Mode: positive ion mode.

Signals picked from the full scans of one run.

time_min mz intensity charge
14.54 559.499 4.5e1 -
14.54 594.596 1.2e2 -
14.54 516.457 1.1e2 -
14.54 606.602 1.1e2 -
14.54 482.399 7.6e1 -
14.54 434.382 7.1e1 -
14.54 702.546 6.8e1 -
14.54 487.396 6.7e1 -
14.54 623.635 4.2e1 -
14.54 379.315 3.8e1 -
14.54 554.457 3.7e1 -
14.54 555.565 3.7e1 -
14.55 579.565 7.5e1 -
14.55 409.369 5.1e1 -
14.55 642.599 5.0e1 -
14.55 543.474 4.5e1 -
14.56 572.488 1.2e2 -
14.56 525.517 6.7e1 -
14.56 446.376 6.7e1 -
14.56 394.353 5.9e1 -
14.56 115.968 4.0e1 -
14.56 790.577 3.9e1 -
14.56 541.557 3.8e1 -
14.56 640.569 3.7e1 -
14.57 467.441 1.4e2 -
14.57 455.443 1.1e2 -
14.57 521.497 7.6e1 -
14.57 577.544 6.4e1 -
14.57 662.653 4.8e1 -
14.57 401.296 3.9e1 -
14.58 489.429 8.9e1 -
14.58 558.506 8.5e1 -
14.58 512.427 8.4e1 -
14.58 540.457 7.5e1 -
14.58 485.393 4.8e1 -
14.59 590.562 1.1e2 -
14.59 514.441 8.3e1 -
14.59 624.628 5.9e1 -
14.59 591.577 5.3e1 -
14.59 543.466 5.1e1 -
14.59 457.459 4.8e1 -
14.59 553.443 3.6e1 -
14.59 583.605 3.6e1 -
14.60 428.425 1.0e2 -
14.60 526.541 7.6e1 -
14.60 565.553 7.1e1 -
14.60 427.410 6.9e1 -
14.60 501.425 5.4e1 -
14.60 458.381 5.2e1 -
14.60 644.602 5.1e1 -
14.60 603.574 4.4e1 -
14.60 616.463 4.1e1 -
14.60 436.396 1.3e2 -
14.60 526.444 1.3e2 -
14.60 560.515 1.2e2 -
14.60 523.498 7.6e1 -
14.60 425.396 6.1e1 -
14.60 443.450 4.9e1 -
14.60 154.975 4.1e1 -
14.61 554.561 1.0e2 -
14.61 463.412 8.2e1 -
14.61 605.584 6.3e1 -
14.61 607.589 5.9e1 -
14.61 461.391 5.1e1 -
14.61 589.555 4.3e1 -
14.61 392.320 4.3e1 -
14.61 633.616 4.1e1 -
14.62 510.499 1.4e2 -
14.62 565.545 7.9e1 -
14.62 498.503 7.3e1 1
14.62 624.635 6.4e1 -
14.62 284.919 5.6e1 -
14.62 603.564 5.2e1 -
14.62 559.508 4.6e1 -
14.63 482.473 1.7e2 -
14.63 484.392 1.2e2 -
14.63 568.577 9.9e1 -
14.63 422.379 9.4e1 -
14.63 414.410 7.1e1 1
14.63 630.596 6.9e1 -
14.63 475.409 6.7e1 -
14.63 529.440 6.7e1 -
14.63 446.384 6.7e1 -
14.63 531.469 6.2e1 -
14.63 335.279 4.6e1 -
14.63 631.589 4.4e1 -
14.63 629.590 3.9e1 -
14.63 497.397 3.8e1 -
14.63 386.384 3.6e1 -
14.64 465.425 1.5e2 -
14.64 600.527 9.2e1 -
14.64 582.597 8.4e1 -
14.64 557.466 4.8e1 -
14.64 241.891 4.8e1 -
14.64 638.652 4.2e1 -
14.64 527.543 3.6e1 -
14.65 632.617 8.3e1 -
14.65 512.522 8.0e1 -
14.65 513.425 4.7e1 -
14.65 406.351 3.9e1 -
14.65 486.415 8.7e1 -
14.65 503.442 8.6e1 -
14.65 545.489 5.3e1 -
14.66 610.620 7.2e1 -
14.66 512.415 6.9e1 -
14.66 577.561 6.6e1 -
14.66 658.634 5.2e1 -
14.66 409.360 4.9e1 -
14.66 553.439 4.0e1 -
14.67 462.412 1.7e2 -
14.67 256.269 1.3e2 1
14.67 436.391 1.2e2 -
14.67 588.555 1.1e2 -
14.67 511.505 7.8e1 -
14.67 437.398 6.7e1 -
14.67 243.894 6.7e1 -
14.67 603.571 5.8e1 -
14.67 472.392 5.1e1 -
14.67 397.350 4.8e1 -
14.68 574.532 1.2e2 1
14.68 620.610 9.8e1 -
14.68 637.310 8.3e1 -
14.68 498.498 7.8e1 -
14.68 475.414 7.4e1 -
14.68 501.431 5.7e1 -
14.68 411.366 5.7e1 -
14.68 568.483 5.5e1 -
14.68 473.390 5.2e1 -
14.68 457.468 5.1e1 -
14.68 569.579 4.9e1 -
14.68 102.131 4.6e1 -
14.68 393.336 3.7e1 -
14.68 349.273 3.7e1 -
14.69 584.501 8.6e1 -
14.69 512.429 8.5e1 -
14.69 533.492 7.9e1 -
14.69 527.444 6.2e1 -
14.69 394.349 6.2e1 -
14.69 642.596 5.6e1 -
14.69 633.606 4.9e1 -
14.69 379.314 4.7e1 -
14.70 186.986 1.1e2 -
14.70 581.581 7.4e1 -
14.70 567.573 6.8e1 -
14.70 525.524 6.8e1 -
14.70 662.648 6.7e1 -
14.70 650.663 4.7e1 -
14.70 623.627 4.1e1 -
14.70 672.525 3.8e1 -
14.71 602.563 1.0e2 -
14.71 513.435 6.6e1 -
14.71 541.556 5.2e1 -
14.71 407.345 4.4e1 -
14.71 558.497 1.1e2 -
14.71 614.488 9.4e1 -
14.71 141.962 6.6e1 -
14.71 458.382 5.8e1 -
14.72 408.367 8.0e1 -
14.72 648.643 7.8e1 -
14.72 141.991 6.9e1 -
14.72 607.595 6.8e1 -
14.72 612.548 6.5e1 -
14.72 746.554 5.3e1 -
14.72 583.593 4.3e1 -
14.73 586.522 1.1e2 -
14.73 501.425 6.2e1 -
14.73 485.390 6.1e1 -
14.73 554.467 5.9e1 -
14.73 647.635 4.6e1 -
14.74 469.456 1.1e2 -
14.74 579.571 9.2e1 -
14.74 545.480 6.6e1 -
14.74 575.542 6.2e1 -
14.74 582.497 4.0e1 -
14.75 526.434 1.3e2 -
14.75 485.486 4.7e1 -
14.76 676.659 4.5e1 -
14.76 549.517 7.9e1 -
14.76 621.618 5.8e1 -
14.76 420.357 5.6e1 -
14.76 419.337 5.1e1 -
14.76 645.619 4.4e1 -
14.76 664.676 3.7e1 -
14.77 511.505 7.6e1 -
14.77 461.393 6.4e1 -
14.77 335.286 5.1e1 -
14.77 473.386 5.0e1 -
14.77 672.641 4.5e1 -
14.78 624.636 7.3e1 1
14.78 446.380 6.7e1 -
14.78 380.335 5.4e1 -
14.78 472.391 5.1e1 -
14.79 528.440 1.7e2 -
14.79 484.391 1.1e2 -
14.79 500.430 9.8e1 -
14.79 423.364 8.3e1 -
14.79 636.645 8.0e1 -
14.79 513.429 7.2e1 -
14.79 650.647 7.1e1 -
14.79 609.612 7.0e1 -
14.79 581.590 6.4e1 -
14.79 383.348 3.7e1 -
14.80 489.425 9.1e1 -
14.80 460.396 8.1e1 -
14.80 487.398 7.7e1 -
14.80 559.506 6.9e1 -
14.80 432.356 5.3e1 -
14.80 366.327 4.8e1 -
14.80 429.433 4.2e1 -
14.80 661.644 4.1e1 -
14.81 656.614 5.6e1 -
14.81 690.684 3.7e1 -
14.82 531.469 9.9e1 -
14.82 612.538 8.0e1 -
14.82 589.544 7.0e1 -
14.82 457.459 7.0e1 -
14.82 447.378 6.9e1 -
14.82 595.599 6.8e1 -
14.82 615.558 5.3e1 -
14.82 596.512 4.9e1 -
14.82 384.365 4.5e1 -
14.82 401.293 4.3e1 -
14.82 158.971 4.2e1 -
14.82 659.514 3.7e1 -
14.82 422.375 9.4e1 -
14.82 434.378 8.9e1 -
14.82 543.470 7.4e1 -
14.82 432.366 4.3e1 -
14.82 413.391 3.8e1 -
14.83 270.285 1.8e2 -
14.83 500.435 9.5e1 -
14.83 605.583 8.2e1 -
14.83 435.373 7.2e1 -
14.83 702.535 6.6e1 -
14.83 443.445 6.5e1 -
14.83 472.394 5.4e1 -
14.83 672.508 4.0e1 -
14.84 648.633 8.9e1 -
14.84 398.378 7.0e1 -
14.85 602.558 1.2e2 -
14.85 575.541 7.1e1 -
14.85 543.460 6.9e1 -
14.85 380.331 6.2e1 -
14.85 573.524 6.1e1 -
14.85 625.650 5.7e1 -
14.85 746.576 5.3e1 -
14.85 406.350 4.4e1 -
14.85 616.464 4.2e1 -
14.85 256.273 3.8e1 -
14.86 435.380 7.3e1 -
14.86 411.363 6.4e1 -
14.86 601.541 6.2e1 -
14.86 337.263 3.6e1 -
14.87 618.594 1.6e2 -
14.87 453.426 1.5e2 -
14.87 474.408 1.1e2 -
14.87 586.534 1.1e2 -
14.87 499.408 6.1e1 -
14.87 514.537 4.6e1 -
14.87 271.287 4.2e1 -
14.87 528.555 4.0e1 -
14.87 584.496 1.0e2 -
14.87 571.481 8.6e1 -
14.87 633.619 5.7e1 -
14.87 394.348 5.5e1 -
14.87 145.963 5.2e1 -
14.87 382.349 3.6e1 -
14.88 540.549 1.3e2 -
14.88 540.449 9.0e1 -
14.88 589.555 8.5e1 -
14.88 670.622 6.6e1 -
14.88 587.528 6.5e1 -
14.88 647.626 6.3e1 -
14.88 527.543 5.1e1 -
14.88 790.586 3.9e1 -
14.89 428.426 1.1e2 -
14.89 543.467 8.6e1 -
14.89 626.563 7.8e1 1
14.89 610.627 7.7e1 -
14.89 583.601 5.5e1 -
14.89 366.327 5.4e1 -
14.89 674.657 4.9e1 -
14.90 455.445 1.6e2 -
14.90 551.537 1.2e2 -
14.90 484.387 1.2e2 -
14.90 577.552 1.1e2 -
14.90 584.510 1.1e2 -
14.90 598.536 9.2e1 -
14.90 408.364 8.4e1 -
14.90 446.371 7.8e1 -
14.90 640.576 6.9e1 -
14.91 467.445 1.8e2 -
14.91 445.349 7.2e1 -
14.91 432.365 5.0e1 -
14.91 443.341 4.9e1 -
14.91 400.393 4.2e1 -
14.91 584.620 3.6e1 -
14.92 186.986 1.2e2 -
14.92 746.564 5.3e1 -
14.92 665.665 3.8e1 -
14.93 560.519 1.8e2 1
14.93 614.525 1.8e2 -
14.93 283.289 1.6e2 -
14.93 658.514 9.3e1 1
14.93 412.394 8.7e1 -
14.93 557.485 7.6e1 -
14.93 485.490 7.6e1 -
14.93 419.342 5.2e1 -
14.93 651.659 3.9e1 -
14.93 393.332 3.7e1 -
14.93 451.412 1.1e2 -
14.93 433.357 5.9e1 -
14.93 158.970 4.9e1 -
14.93 471.366 4.9e1 -
14.93 379.309 4.8e1 -
14.93 668.607 4.5e1 -
14.93 429.422 3.9e1 -
14.94 483.472 1.6e2 -
14.94 437.388 9.5e1 -
14.94 500.519 5.4e1 -
14.94 688.672 4.8e1 -
14.94 368.320 3.9e1 -
14.95 529.448 1.2e2 -
14.95 498.408 1.1e2 -
14.95 512.416 8.8e1 -
14.95 515.446 7.3e1 -
14.95 443.443 6.8e1 -
14.95 670.607 6.7e1 -
14.95 661.654 5.5e1 -
14.95 458.377 5.2e1 -
14.95 431.345 4.5e1 -
14.96 600.546 1.5e2 -
14.96 423.368 9.6e1 -
14.96 461.390 7.6e1 -
14.96 629.568 6.9e1 -
14.96 597.615 6.6e1 -
14.96 674.649 6.6e1 -
14.96 313.907 4.6e1 -
14.96 690.678 4.6e1 -
14.97 609.608 8.4e1 -
14.97 541.448 5.4e1 -
14.97 637.651 5.2e1 -
14.97 225.000 3.7e1 -
14.98 610.619 1.3e2 -
14.98 489.425 1.0e2 -
14.98 409.362 6.3e1 -
14.98 666.626 6.3e1 -
14.98 393.327 4.2e1 -
14.98 463.407 1.1e2 -
14.98 471.480 8.7e1 -
14.98 613.559 6.1e1 -
14.98 444.455 5.2e1 -
14.99 540.549 1.9e2 -
14.99 650.661 9.1e1 -
14.99 354.310 5.5e1 -
15.00 469.461 1.8e2 -
15.00 554.569 1.6e2 -
15.00 579.563 1.2e2 -
15.00 441.420 1.2e2 -
15.00 595.591 1.0e2 -
15.00 475.408 1.0e2 -
15.00 460.397 9.8e1 -
15.00 640.585 8.0e1 -
15.00 335.280 6.1e1 -
15.00 457.354 5.1e1 -
15.00 302.902 4.4e1 -
15.00 700.676 4.1e1 -
15.00 418.350 3.9e1 -
15.00 494.827 3.9e1 -
15.01 533.491 1.6e2 -
15.01 702.545 8.8e1 -
15.01 485.388 8.0e1 -
15.01 633.620 7.6e1 -
15.01 433.363 7.6e1 -
15.01 444.359 5.5e1 -
15.01 395.347 5.3e1 -
15.01 790.595 4.9e1 -
15.01 747.564 3.7e1 -
15.02 441.429 9.6e1 -
15.02 501.421 7.8e1 -
15.02 398.379 6.2e1 -
15.02 514.542 5.9e1 -
15.02 384.357 4.1e1 -
15.03 141.964 1.2e2 -
15.03 638.654 8.0e1 -
15.03 686.652 6.3e1 -
15.03 459.371 6.3e1 -
15.03 458.370 5.6e1 -
15.03 661.639 5.0e1 -
15.03 401.291 4.6e1 -
15.03 400.388 4.6e1 -
15.03 382.354 3.9e1 -
15.03 417.326 3.8e1 -
15.03 286.909 3.6e1 -
15.04 612.549 1.1e2 -
15.04 658.626 1.0e2 -
15.04 473.388 7.7e1 -
15.04 583.607 5.7e1 -
15.04 569.479 5.3e1 -
15.04 443.338 5.0e1 -
